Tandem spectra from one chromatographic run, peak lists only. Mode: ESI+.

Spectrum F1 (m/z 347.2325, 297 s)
(347.2336 100)  (345.2197 15)  (283.1813 13)  (175.0864 12)  (242.2388 11)
(232.1305 10)  (221.0944 9)  (85.0291 9)  (176.1563 9)  (168.1029 9)

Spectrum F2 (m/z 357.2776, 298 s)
(357.2736 100)  (135.1154 29)  (254.2426 23)  (215.1760 21)  (201.1595 20)
(275.2051 19)  (203.1806 17)  (177.1398 16)  (109.0997 15)  (149.1283 15)

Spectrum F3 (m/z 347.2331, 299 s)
(347.2290 100)  (345.2208 35)  (285.1952 23)  (345.1720 19)  (241.2381 18)
(173.0692 16)  (161.0699 15)  (175.0881 15)  (219.0764 14)  (146.0621 13)

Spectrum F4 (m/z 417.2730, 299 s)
(292.1895 100)  (417.2675 95)  (397.2881 86)  (415.3169 83)  (134.0932 79)
(398.3338 73)  (126.1280 70)  (415.2902 70)  (381.3187 68)  (293.1972 65)

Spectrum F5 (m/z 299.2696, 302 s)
(299.2715 100)  (145.1330 98)  (128.1047 40)  (283.1697 35)  (240.2338 22)
(86.0970 21)  (163.1627 10)  (278.1202 9)  (258.1793 9)  (155.1021 9)

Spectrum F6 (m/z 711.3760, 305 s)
(586.2913 100)  (711.3713 84)  (461.2051 56)  (401.1810 30)  (443.1945 25)
(459.1895 25)  (587.2979 24)  (343.1658 17)  (568.2813 15)  (341.1650 14)

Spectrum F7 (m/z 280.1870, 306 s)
(280.1901 100)  (154.0851 14)  (270.1518 11)  (97.0992 10)  (117.0744 9)
(159.1160 9)  (181.1366 9)  (257.9703 7)  (258.0775 7)  (224.0617 6)

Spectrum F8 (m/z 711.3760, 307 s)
(711.3745 100)  (586.2880 56)  (461.2082 29)  (709.3615 16)  (459.1831 16)
(443.1944 16)  (587.2941 14)  (568.2783 11)  (343.1649 8)  (584.2745 8)

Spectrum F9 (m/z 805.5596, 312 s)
(413.2664 100)  (414.2702 28)  (803.5444 11)  (415.2745 4)  (431.2766 2)
(805.5549 1)

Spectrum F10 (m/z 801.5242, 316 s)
(411.2511 100)  (413.2646 26)  (412.2548 24)  (414.2712 8)  (799.5079 4)
(391.2847 2)  (372.2544 1)  (429.2629 1)  (374.2814 1)  (408.3113 1)

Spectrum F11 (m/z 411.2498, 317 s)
(411.2495 100)  (146.1075 3)  (106.8533 3)  (409.7497 2)  (409.2552 2)
(86.0979 2)  (302.2611 2)  (281.9677 2)  (109.1060 2)  (255.2106 2)

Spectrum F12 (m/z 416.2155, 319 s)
(119.0849 100)  (135.0794 13)  (120.0878 11)  (129.0543 5)  (381.3192 4)
(281.1452 3)  (416.2153 3)  (363.2970 2)  (91.0518 2)  (213.0801 2)

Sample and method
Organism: Homo sapiens
Mass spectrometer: maXis
Preparation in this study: Dry fecal swabs extracted in 90% ethanol, resuspended in 50% methanol; reverse-phase C18 LC, positive electrospray, qTOF (maXis).
Study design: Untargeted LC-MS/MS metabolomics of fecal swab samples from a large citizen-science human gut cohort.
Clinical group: unhealthy (not otherwise specified)
Extract: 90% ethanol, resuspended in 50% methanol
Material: feces
Dataset: AmericanGut3K dataset
Keywords: Fecal
